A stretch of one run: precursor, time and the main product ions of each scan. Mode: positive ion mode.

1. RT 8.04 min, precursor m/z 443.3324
51.917 (10), 87.106 (9), 99.054 (11), 109.110 (9), 123.128 (10), 149.040 (12), 150.100 (11), 163.021 (11), 181.214 (9), 184.078 (10), 241.102 (9), 260.987 (13), 333.250 (9), 337.304 (9), 341.192 (8), 377.267 (8), 385.114 (9), 443.333 (100)

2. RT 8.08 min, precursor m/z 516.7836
91.015 (21), 130.114 (14), 140.077 (14), 142.983 (17), 143.020 (100), 161.034 (15), 162.043 (14), 163.041 (14), 239.152 (16), 259.168 (19), 267.086 (14), 272.342 (14), 329.221 (15), 330.221 (22), 377.257 (14), 381.239 (21), 399.202 (15), 401.255 (14)

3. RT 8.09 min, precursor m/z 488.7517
91.066 (83), 161.029 (56), 166.109 (55), 195.129 (53), 198.232 (66), 212.130 (55), 256.126 (52), 269.117 (59), 279.138 (63), 283.014 (74), 304.120 (56), 328.920 (54), 346.844 (72), 359.180 (54), 371.159 (100), 376.179 (66), 393.228 (55), 462.436 (63)

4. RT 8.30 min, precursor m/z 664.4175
113.071 (13), 147.065 (11), 179.093 (12), 184.076 (100), 186.080 (18), 187.086 (11), 293.026 (11), 310.199 (13), 331.223 (36), 333.279 (12), 334.168 (11), 349.147 (13), 353.174 (11), 355.280 (18), 357.141 (12), 380.347 (14), 441.251 (12), 603.365 (17)

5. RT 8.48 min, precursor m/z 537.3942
79.065 (3), 111.070 (3), 133.088 (4), 154.091 (3), 200.108 (5), 233.114 (3), 235.179 (4), 247.146 (4), 266.180 (4), 268.781 (3), 283.258 (4), 317.248 (3), 323.134 (3), 324.136 (4), 354.277 (4), 358.224 (3), 415.332 (5), 537.392 (100)

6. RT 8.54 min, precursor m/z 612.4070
90.073 (13), 175.142 (16), 177.117 (13), 184.075 (21), 215.147 (31), 264.180 (13), 272.926 (13), 282.276 (18), 284.806 (13), 292.210 (13), 293.196 (16), 353.309 (14), 375.281 (13), 389.250 (17), 458.235 (14), 505.327 (17), 561.362 (23), 612.406 (100)

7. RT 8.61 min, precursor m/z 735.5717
79.103 (14), 86.104 (14), 103.995 (14), 125.007 (15), 164.924 (15), 184.077 (100), 222.161 (16), 267.128 (15), 343.192 (14), 376.954 (15), 379.282 (30), 380.684 (15), 420.228 (16), 429.261 (15), 565.359 (14), 642.167 (15), 679.424 (56), 680.426 (29)

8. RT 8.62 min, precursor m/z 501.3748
111.090 (9), 114.130 (8), 123.046 (11), 137.070 (10), 156.064 (8), 167.068 (9), 167.107 (8), 175.015 (8), 196.068 (16), 223.062 (10), 262.125 (8), 284.272 (9), 312.120 (7), 319.262 (10), 369.240 (10), 387.145 (11), 473.811 (8), 501.375 (100)

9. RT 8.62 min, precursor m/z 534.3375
143.019 (13), 144.083 (6), 149.082 (6), 166.052 (8), 166.114 (7), 184.073 (6), 221.123 (7), 222.111 (12), 280.102 (6), 307.109 (6), 313.157 (7), 335.219 (13), 366.158 (10), 371.804 (6), 422.216 (29), 471.400 (6), 478.276 (14), 534.338 (100)

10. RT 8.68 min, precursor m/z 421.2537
80.059 (7), 91.981 (7), 101.070 (7), 109.070 (6), 135.129 (6), 138.115 (6), 140.070 (6), 142.036 (7), 148.018 (8), 153.058 (6), 159.876 (8), 171.140 (100), 172.144 (26), 189.013 (6), 219.105 (6), 269.074 (5), 419.304 (6), 421.253 (21)

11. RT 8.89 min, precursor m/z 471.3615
107.049 (14), 121.103 (8), 149.143 (8), 164.932 (11), 168.105 (13), 177.096 (11), 217.078 (8), 233.002 (9), 234.116 (8), 249.122 (9), 310.970 (11), 362.893 (8), 363.160 (11), 368.813 (9), 378.782 (9), 443.048 (16), 468.354 (10), 471.363 (100)

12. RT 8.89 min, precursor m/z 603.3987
98.971 (17), 125.119 (15), 223.144 (26), 242.091 (15), 274.179 (18), 279.209 (21), 281.908 (19), 316.144 (15), 331.134 (16), 331.188 (16), 333.240 (23), 361.221 (32), 409.271 (16), 459.314 (21), 491.263 (16), 543.378 (37), 544.369 (37), 603.399 (100)

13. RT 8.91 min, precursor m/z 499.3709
123.119 (14), 180.149 (14), 189.092 (13), 190.123 (33), 191.128 (14), 194.125 (15), 208.134 (20), 216.105 (13), 218.116 (13), 236.128 (100), 237.126 (31), 237.157 (15), 253.125 (13), 254.137 (56), 258.112 (16), 338.784 (14), 442.300 (16), 488.580 (14)

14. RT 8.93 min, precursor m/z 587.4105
105.041 (19), 153.061 (17), 162.914 (15), 188.145 (20), 217.127 (16), 224.106 (15), 234.150 (34), 244.136 (15), 262.140 (33), 263.147 (16), 298.169 (30), 418.323 (18), 421.256 (56), 422.267 (15), 470.326 (22), 504.119 (15), 530.347 (27), 587.408 (100)

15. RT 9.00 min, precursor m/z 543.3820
118.090 (12), 165.088 (12), 165.128 (14), 178.904 (12), 184.096 (12), 193.084 (14), 221.096 (17), 239.090 (12), 266.092 (17), 284.260 (11), 297.195 (15), 302.146 (14), 358.061 (13), 359.204 (15), 375.249 (13), 398.435 (13), 541.536 (16), 543.384 (100)

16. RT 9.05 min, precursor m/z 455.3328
107.978 (10), 115.064 (13), 143.002 (9), 149.029 (12), 153.061 (10), 159.160 (12), 184.145 (11), 192.047 (11), 204.095 (12), 219.141 (11), 231.111 (12), 259.172 (10), 267.199 (11), 272.174 (12), 452.334 (9), 452.389 (12), 453.304 (11), 455.331 (100)

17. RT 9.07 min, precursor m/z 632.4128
82.961 (6), 175.072 (5), 188.126 (6), 301.213 (14), 302.214 (6), 308.152 (7), 348.141 (10), 377.325 (6), 385.270 (6), 387.259 (6), 425.272 (6), 460.264 (17), 461.274 (9), 520.284 (18), 572.394 (29), 573.394 (9), 630.392 (9), 632.411 (100)

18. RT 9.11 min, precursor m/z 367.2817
93.078 (25), 95.091 (22), 100.014 (29), 107.088 (34), 119.090 (28), 163.135 (26), 172.990 (25), 205.201 (34), 232.074 (27), 317.286 (32), 321.321 (28), 324.264 (24), 324.326 (100), 324.880 (28), 325.328 (18), 334.135 (23), 349.329 (22), 365.301 (27)

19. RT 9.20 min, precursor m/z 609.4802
149.062 (18), 184.898 (16), 190.058 (17), 191.044 (16), 242.102 (16), 268.957 (17), 280.169 (15), 282.225 (15), 306.153 (29), 307.150 (15), 308.147 (16), 327.225 (100), 327.271 (27), 368.282 (15), 383.746 (18), 410.195 (18), 466.350 (18), 582.421 (16)

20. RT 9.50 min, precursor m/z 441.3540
48.998 (10), 102.098 (13), 132.999 (10), 139.117 (11), 143.010 (10), 179.155 (8), 181.105 (15), 186.120 (9), 187.040 (10), 209.130 (8), 211.089 (8), 218.031 (8), 237.015 (9), 245.073 (10), 315.237 (10), 338.313 (9), 357.157 (10), 441.353 (100)

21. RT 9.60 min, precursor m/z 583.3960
165.134 (5), 169.969 (6), 195.102 (5), 215.106 (100), 216.110 (22), 217.116 (4), 233.117 (6), 235.134 (5), 263.127 (25), 264.134 (5), 266.177 (5), 289.144 (4), 303.164 (5), 329.172 (15), 330.176 (4), 335.214 (5), 343.138 (5), 358.218 (8)

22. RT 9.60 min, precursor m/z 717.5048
107.097 (27), 117.097 (41), 131.040 (38), 175.132 (36), 184.074 (33), 186.128 (100), 197.150 (24), 203.134 (34), 270.717 (25), 302.206 (24), 363.185 (23), 389.247 (28), 390.325 (23), 402.219 (25), 408.438 (30), 467.331 (26), 505.333 (32), 575.508 (31)

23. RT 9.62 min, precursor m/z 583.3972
184.899 (3), 191.105 (3), 195.101 (11), 196.108 (4), 215.107 (100), 215.158 (3), 216.110 (11), 217.110 (4), 233.115 (5), 263.128 (27), 264.132 (4), 301.142 (3), 305.175 (5), 329.172 (8), 335.218 (6), 359.214 (4), 580.379 (5), 581.391 (3)

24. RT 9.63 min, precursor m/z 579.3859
94.047 (9), 147.086 (11), 147.122 (14), 175.115 (36), 175.144 (10), 179.118 (9), 193.124 (24), 194.134 (46), 195.101 (17), 215.106 (100), 233.115 (12), 263.125 (66), 293.210 (13), 311.313 (8), 358.220 (12), 465.249 (10), 577.371 (21), 579.389 (35)

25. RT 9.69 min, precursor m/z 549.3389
166.073 (26), 166.091 (21), 183.069 (67), 222.109 (16), 265.081 (17), 268.127 (16), 293.184 (19), 293.210 (15), 317.173 (26), 376.182 (23), 377.192 (31), 437.218 (39), 489.316 (27), 490.322 (18), 491.349 (19), 546.376 (22), 547.386 (31), 549.339 (100)

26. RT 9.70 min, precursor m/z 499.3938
149.138 (8), 161.025 (7), 184.081 (9), 233.196 (8), 235.176 (10), 259.142 (8), 273.163 (8), 278.222 (8), 295.114 (9), 301.219 (8), 396.202 (8), 424.138 (7), 455.342 (7), 457.272 (13), 474.396 (8), 496.327 (7), 496.823 (9), 499.396 (100)

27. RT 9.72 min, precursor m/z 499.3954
107.088 (8), 130.162 (8), 147.118 (9), 154.099 (8), 161.138 (7), 165.060 (8), 169.060 (7), 183.116 (8), 217.127 (10), 217.204 (10), 235.207 (8), 257.145 (8), 259.180 (13), 312.971 (8), 329.241 (7), 399.239 (7), 482.173 (7), 499.395 (100)

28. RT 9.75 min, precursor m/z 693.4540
111.105 (16), 125.101 (13), 125.143 (14), 132.106 (43), 171.119 (15), 264.859 (13), 305.130 (15), 437.215 (14), 485.383 (17), 488.765 (13), 505.349 (27), 562.363 (13), 631.434 (20), 632.450 (13), 661.448 (16), 690.455 (14), 691.450 (28), 693.454 (100)

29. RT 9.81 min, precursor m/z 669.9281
87.051 (28), 117.097 (20), 200.123 (16), 202.898 (15), 237.155 (15), 241.797 (19), 261.172 (18), 297.232 (17), 305.886 (16), 319.206 (16), 335.197 (18), 340.175 (20), 341.188 (25), 353.158 (19), 430.282 (16), 666.772 (19), 668.425 (23), 669.928 (100)

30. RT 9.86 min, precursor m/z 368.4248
90.901 (8), 94.057 (11), 133.100 (13), 147.019 (11), 183.187 (11), 184.075 (13), 184.189 (10), 184.885 (10), 190.122 (8), 191.176 (9), 209.124 (8), 268.270 (13), 292.000 (11), 300.064 (9), 324.328 (33), 325.334 (10), 349.319 (17), 368.426 (100)

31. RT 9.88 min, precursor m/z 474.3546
82.952 (5), 118.997 (4), 125.065 (6), 137.112 (4), 149.026 (8), 150.093 (5), 153.056 (6), 187.078 (4), 250.104 (5), 253.081 (4), 358.674 (4), 362.230 (38), 363.230 (11), 413.268 (5), 459.551 (4), 471.331 (5), 472.336 (7), 474.354 (100)

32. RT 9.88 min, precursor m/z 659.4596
269.149 (7), 305.147 (7), 333.128 (9), 333.151 (8), 353.205 (9), 357.262 (7), 417.276 (10), 445.265 (9), 465.332 (14), 466.329 (8), 495.260 (40), 547.333 (20), 551.322 (17), 578.456 (8), 599.439 (34), 600.445 (17), 607.387 (13), 659.458 (100)

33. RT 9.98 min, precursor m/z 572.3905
202.131 (7), 203.137 (7), 220.133 (13), 248.131 (27), 266.140 (26), 266.171 (9), 288.123 (9), 289.128 (7), 312.159 (7), 317.171 (9), 400.241 (12), 460.267 (27), 461.270 (9), 512.370 (28), 513.374 (11), 569.426 (9), 570.434 (8), 572.392 (100)

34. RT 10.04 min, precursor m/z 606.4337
190.124 (19), 217.124 (37), 258.146 (55), 276.161 (100), 277.164 (20), 294.169 (17), 295.167 (20), 304.150 (24), 322.165 (79), 323.167 (16), 336.180 (49), 337.186 (18), 364.172 (24), 382.184 (18), 434.288 (72), 435.294 (17), 448.299 (22), 606.433 (67)

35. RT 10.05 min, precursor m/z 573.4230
177.093 (33), 182.936 (11), 209.156 (12), 223.099 (11), 238.160 (11), 241.070 (17), 247.110 (24), 248.096 (11), 248.126 (11), 255.169 (12), 277.125 (12), 331.241 (12), 349.171 (13), 407.314 (17), 431.358 (12), 461.295 (20), 571.425 (16), 573.422 (100)

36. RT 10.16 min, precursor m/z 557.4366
85.107 (3), 133.092 (3), 149.099 (4), 239.152 (3), 258.812 (2), 275.022 (3), 284.812 (5), 297.158 (3), 303.264 (3), 346.789 (3), 366.138 (3), 405.222 (3), 457.273 (3), 515.312 (3), 522.489 (3), 523.312 (3), 555.461 (3), 557.437 (100)

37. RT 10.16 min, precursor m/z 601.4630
95.091 (5), 109.107 (5), 125.072 (7), 232.113 (5), 248.227 (7), 269.084 (5), 284.816 (5), 322.170 (4), 329.245 (4), 359.191 (5), 364.250 (7), 421.252 (5), 435.312 (4), 449.089 (5), 463.346 (5), 494.693 (5), 599.426 (5), 601.461 (100)

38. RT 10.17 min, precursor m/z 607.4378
78.985 (9), 187.092 (9), 208.914 (9), 258.149 (16), 276.161 (22), 277.159 (12), 291.117 (12), 304.157 (19), 318.172 (9), 322.163 (100), 322.245 (10), 323.173 (12), 364.166 (15), 434.289 (28), 494.312 (20), 546.411 (11), 604.474 (10), 607.434 (19)

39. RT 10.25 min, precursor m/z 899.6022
175.133 (7), 177.090 (10), 196.183 (7), 219.175 (40), 220.185 (10), 234.189 (9), 339.165 (10), 347.289 (7), 432.203 (8), 563.231 (8), 565.308 (7), 601.360 (8), 639.466 (9), 816.017 (9), 840.064 (8), 861.044 (9), 895.571 (7), 899.599 (100)

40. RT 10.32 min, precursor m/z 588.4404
75.057 (21), 169.088 (22), 177.091 (100), 193.054 (41), 193.124 (52), 207.134 (23), 211.063 (59), 307.113 (24), 309.203 (30), 335.220 (42), 337.230 (23), 341.269 (21), 419.236 (44), 441.317 (36), 470.348 (21), 479.261 (54), 531.362 (34), 585.472 (24)

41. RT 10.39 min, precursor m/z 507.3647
82.999 (13), 95.095 (11), 129.121 (14), 147.115 (11), 149.071 (10), 151.079 (10), 171.113 (10), 227.089 (10), 235.212 (11), 252.882 (9), 266.135 (10), 281.267 (10), 322.991 (11), 395.240 (15), 396.250 (24), 504.387 (10), 505.345 (35), 507.364 (100)

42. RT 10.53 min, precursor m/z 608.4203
105.074 (21), 221.049 (62), 223.062 (27), 225.079 (22), 238.072 (25), 240.057 (22), 282.148 (29), 296.257 (25), 381.192 (22), 422.154 (23), 493.267 (30), 495.295 (65), 495.392 (27), 540.268 (26), 548.389 (25), 605.399 (67), 606.407 (75), 608.419 (100)

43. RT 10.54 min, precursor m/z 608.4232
59.958 (44), 135.012 (49), 169.055 (44), 207.074 (47), 227.096 (48), 252.115 (46), 259.154 (44), 280.119 (47), 284.806 (46), 350.194 (48), 400.797 (49), 417.255 (47), 433.261 (49), 450.380 (47), 495.293 (51), 496.291 (46), 605.404 (82), 608.420 (100)

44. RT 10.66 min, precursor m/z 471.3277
109.028 (14), 158.101 (33), 198.999 (15), 203.145 (16), 209.082 (14), 223.066 (14), 242.289 (17), 314.213 (21), 329.183 (13), 333.222 (19), 360.270 (14), 361.235 (16), 386.977 (15), 425.993 (15), 429.204 (13), 469.347 (15), 469.388 (42), 471.326 (100)

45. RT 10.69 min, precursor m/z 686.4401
87.054 (62), 111.124 (23), 157.108 (26), 175.143 (23), 203.126 (25), 244.167 (23), 261.168 (29), 270.105 (26), 286.202 (23), 309.134 (75), 331.230 (27), 336.201 (58), 345.224 (23), 371.232 (24), 512.347 (27), 577.422 (24), 664.378 (26), 686.436 (100)

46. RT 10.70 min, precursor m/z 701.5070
115.081 (8), 157.129 (8), 169.091 (8), 230.092 (12), 260.171 (11), 306.217 (7), 375.184 (9), 391.299 (8), 432.261 (8), 453.299 (9), 459.315 (11), 460.323 (8), 532.305 (7), 589.379 (31), 681.496 (9), 698.968 (14), 699.487 (9), 701.507 (100)

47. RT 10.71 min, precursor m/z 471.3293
79.061 (15), 123.119 (13), 163.155 (15), 175.041 (16), 218.060 (15), 233.196 (14), 286.210 (15), 287.176 (14), 304.977 (14), 309.933 (14), 314.208 (23), 332.229 (19), 354.348 (12), 355.254 (12), 361.308 (12), 413.132 (13), 469.328 (30), 471.327 (100)

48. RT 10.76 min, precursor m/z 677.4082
115.083 (21), 157.126 (20), 209.081 (19), 213.017 (21), 219.182 (19), 225.233 (18), 273.139 (23), 274.132 (18), 380.750 (18), 392.282 (18), 409.286 (18), 436.237 (21), 475.283 (18), 531.337 (18), 607.429 (18), 616.477 (29), 675.502 (23), 677.405 (100)

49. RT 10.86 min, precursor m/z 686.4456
87.050 (50), 200.122 (100), 204.132 (40), 229.146 (38), 253.878 (50), 258.159 (49), 262.174 (38), 287.185 (41), 288.693 (41), 303.117 (55), 371.133 (45), 384.225 (40), 413.309 (41), 482.329 (50), 609.420 (42), 683.443 (45), 684.487 (38), 686.444 (96)

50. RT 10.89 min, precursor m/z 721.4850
150.844 (15), 195.087 (14), 216.927 (15), 221.088 (15), 267.085 (18), 282.279 (17), 285.093 (23), 321.846 (16), 342.159 (14), 357.151 (14), 359.369 (15), 369.142 (15), 376.974 (17), 394.234 (15), 435.201 (14), 440.320 (15), 719.473 (34), 721.483 (100)

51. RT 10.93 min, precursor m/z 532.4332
163.015 (64), 184.895 (58), 219.877 (67), 226.949 (60), 230.142 (63), 251.124 (61), 289.183 (67), 293.080 (77), 320.264 (59), 360.994 (58), 367.184 (59), 381.797 (71), 391.133 (61), 405.013 (57), 473.923 (60), 494.321 (62), 529.403 (92), 530.407 (100)

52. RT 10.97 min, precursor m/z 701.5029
186.125 (11), 203.066 (10), 211.063 (12), 219.173 (10), 326.161 (11), 376.163 (9), 401.178 (9), 461.337 (10), 488.297 (10), 590.381 (12), 635.453 (10), 644.358 (11), 681.961 (12), 698.454 (10), 698.960 (14), 699.444 (12), 699.988 (9), 701.504 (100)

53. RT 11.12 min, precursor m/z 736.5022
112.897 (16), 133.104 (17), 184.076 (58), 197.119 (18), 229.146 (17), 239.094 (40), 282.106 (17), 325.795 (18), 369.235 (26), 407.274 (17), 445.290 (17), 496.964 (18), 510.806 (17), 733.483 (100), 733.983 (19), 734.502 (68), 735.002 (17), 736.497 (63)

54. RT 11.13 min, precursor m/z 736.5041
87.054 (21), 144.095 (22), 173.094 (20), 184.077 (75), 195.102 (28), 237.076 (46), 239.091 (41), 477.273 (20), 536.351 (20), 561.323 (20), 621.353 (28), 623.366 (22), 673.462 (22), 675.475 (25), 733.483 (100), 733.991 (32), 734.498 (78), 736.502 (95)

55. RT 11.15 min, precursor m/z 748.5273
158.967 (6), 211.062 (6), 228.085 (10), 281.844 (6), 322.120 (8), 340.204 (7), 340.235 (6), 377.008 (6), 387.262 (9), 393.211 (6), 401.931 (6), 411.040 (7), 554.402 (7), 555.403 (7), 576.380 (9), 688.510 (38), 689.509 (9), 748.528 (100)

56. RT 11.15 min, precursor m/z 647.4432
211.061 (17), 217.120 (15), 245.119 (17), 264.269 (38), 282.280 (23), 282.321 (22), 286.144 (33), 322.162 (28), 350.161 (17), 378.222 (17), 406.223 (16), 462.284 (22), 490.347 (18), 491.354 (15), 535.315 (24), 536.328 (15), 645.511 (25), 647.443 (100)

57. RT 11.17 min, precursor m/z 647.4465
88.077 (18), 96.098 (16), 200.114 (15), 229.071 (20), 264.269 (100), 266.274 (16), 275.167 (15), 282.276 (23), 322.161 (24), 350.160 (40), 406.230 (27), 434.289 (18), 462.281 (14), 490.350 (28), 518.348 (18), 630.608 (28), 645.510 (15), 647.445 (58)

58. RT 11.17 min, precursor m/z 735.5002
115.062 (9), 184.076 (40), 193.089 (13), 239.095 (37), 240.098 (20), 257.104 (20), 279.087 (9), 370.246 (10), 379.243 (9), 558.655 (9), 564.352 (14), 565.349 (12), 623.384 (10), 675.474 (20), 731.532 (22), 733.482 (50), 733.987 (14), 735.500 (100)

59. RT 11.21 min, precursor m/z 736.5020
80.956 (18), 108.093 (19), 164.014 (16), 184.076 (44), 185.077 (19), 187.069 (18), 239.093 (19), 412.856 (16), 559.490 (19), 570.423 (22), 623.367 (18), 670.603 (18), 671.747 (17), 733.484 (36), 733.525 (21), 733.976 (17), 734.489 (31), 736.495 (100)

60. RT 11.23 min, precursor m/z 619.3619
80.958 (16), 87.054 (21), 174.161 (17), 184.887 (18), 220.853 (15), 226.113 (15), 252.270 (19), 258.955 (14), 260.948 (15), 264.271 (45), 280.993 (13), 324.052 (21), 343.766 (14), 445.250 (17), 461.084 (15), 617.439 (23), 617.481 (16), 619.361 (100)

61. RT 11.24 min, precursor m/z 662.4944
117.102 (8), 171.102 (10), 171.128 (9), 209.118 (13), 249.171 (9), 282.892 (9), 283.267 (9), 295.185 (8), 311.119 (8), 337.146 (8), 383.196 (9), 401.237 (9), 439.214 (9), 466.319 (9), 477.307 (9), 550.366 (14), 643.537 (8), 662.493 (100)

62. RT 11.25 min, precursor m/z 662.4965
149.140 (7), 218.160 (6), 223.096 (6), 275.124 (7), 277.179 (8), 297.258 (6), 337.164 (6), 421.322 (7), 438.239 (6), 478.332 (8), 550.372 (17), 551.362 (6), 589.367 (6), 601.447 (6), 647.611 (9), 659.479 (6), 660.024 (8), 662.495 (100)

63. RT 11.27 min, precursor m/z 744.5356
99.086 (13), 145.092 (14), 203.131 (24), 207.106 (13), 216.920 (13), 233.178 (16), 261.116 (14), 381.255 (13), 417.008 (14), 459.253 (18), 481.336 (13), 524.842 (14), 563.425 (16), 632.404 (15), 633.412 (15), 665.007 (14), 742.521 (20), 744.538 (100)

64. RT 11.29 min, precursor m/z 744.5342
89.059 (11), 205.084 (9), 206.139 (8), 209.077 (7), 221.143 (7), 234.152 (8), 283.176 (7), 309.152 (8), 321.221 (11), 373.025 (7), 485.354 (8), 510.853 (9), 543.255 (8), 632.406 (7), 684.528 (8), 741.404 (7), 742.517 (22), 744.536 (100)

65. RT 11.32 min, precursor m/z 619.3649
93.078 (15), 110.112 (15), 148.999 (12), 157.989 (12), 184.895 (12), 226.045 (13), 247.202 (12), 264.137 (14), 264.271 (29), 282.277 (25), 283.043 (11), 357.155 (13), 449.244 (12), 479.334 (12), 570.504 (13), 573.353 (16), 617.392 (13), 619.363 (100)

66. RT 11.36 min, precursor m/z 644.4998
114.144 (23), 147.993 (23), 149.066 (34), 191.884 (21), 194.052 (23), 195.065 (39), 200.113 (22), 211.063 (36), 213.079 (100), 253.077 (22), 326.770 (23), 391.275 (40), 405.186 (34), 423.204 (25), 459.190 (23), 459.369 (22), 535.321 (29), 605.503 (21)

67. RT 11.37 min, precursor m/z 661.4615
87.052 (14), 99.048 (16), 148.066 (14), 148.981 (13), 149.132 (13), 166.092 (16), 195.142 (16), 255.982 (15), 256.908 (13), 313.205 (15), 334.243 (15), 378.254 (16), 381.080 (14), 392.205 (16), 477.317 (18), 524.233 (14), 659.512 (16), 661.462 (100)

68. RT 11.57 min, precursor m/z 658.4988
197.084 (4), 225.074 (11), 266.128 (3), 321.838 (3), 388.242 (3), 433.241 (3), 434.237 (6), 435.253 (3), 544.355 (17), 545.361 (6), 546.373 (19), 547.382 (6), 548.932 (3), 549.338 (5), 601.443 (4), 655.494 (3), 656.481 (44), 658.498 (100)

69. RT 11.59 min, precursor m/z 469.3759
98.995 (50), 117.031 (53), 133.108 (49), 174.885 (52), 176.068 (39), 193.198 (46), 245.072 (46), 245.109 (46), 284.811 (45), 287.173 (100), 288.034 (53), 288.176 (48), 325.270 (50), 336.807 (53), 372.329 (38), 385.180 (38), 405.193 (44), 466.551 (39)

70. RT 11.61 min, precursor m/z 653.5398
105.084 (31), 113.140 (31), 162.050 (30), 197.078 (30), 216.921 (43), 225.074 (54), 226.077 (44), 226.947 (32), 243.078 (32), 262.107 (76), 264.122 (77), 265.122 (47), 282.130 (47), 319.005 (34), 432.229 (45), 437.200 (30), 544.362 (100), 633.421 (33)

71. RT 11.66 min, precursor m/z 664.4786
113.143 (20), 184.890 (32), 184.974 (21), 207.070 (26), 216.925 (20), 225.074 (71), 226.081 (27), 320.193 (25), 496.260 (22), 548.375 (26), 550.335 (25), 601.431 (28), 602.458 (37), 603.462 (29), 660.523 (21), 661.462 (100), 662.462 (69), 664.475 (93)

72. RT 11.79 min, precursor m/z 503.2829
107.973 (12), 133.091 (13), 157.027 (12), 249.207 (12), 299.002 (15), 343.128 (12), 358.218 (13), 385.241 (22), 399.168 (13), 399.245 (14), 411.281 (16), 435.214 (12), 445.367 (15), 457.281 (20), 485.704 (12), 501.380 (24), 501.460 (14), 503.281 (100)

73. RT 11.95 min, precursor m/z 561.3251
141.141 (12), 241.100 (13), 282.273 (14), 299.308 (20), 383.203 (12), 457.288 (17), 457.356 (10), 458.287 (25), 493.224 (17), 513.290 (11), 515.326 (13), 516.339 (12), 544.993 (10), 558.497 (15), 559.383 (100), 559.473 (18), 559.520 (20), 561.326 (37)

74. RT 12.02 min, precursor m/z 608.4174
87.053 (7), 117.965 (5), 160.042 (6), 203.131 (6), 242.286 (7), 259.134 (8), 299.296 (6), 387.067 (5), 417.250 (6), 468.499 (6), 483.400 (6), 565.019 (5), 598.258 (6), 604.412 (5), 605.418 (7), 606.391 (14), 606.611 (6), 608.418 (100)

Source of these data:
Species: Mus musculus
MS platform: maXis
Health: healthy
Extract: ethanol-water (9:1)
Genotype: germ free
Sex: female
Method: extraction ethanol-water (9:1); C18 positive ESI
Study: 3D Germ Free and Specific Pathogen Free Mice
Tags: mouse
Repository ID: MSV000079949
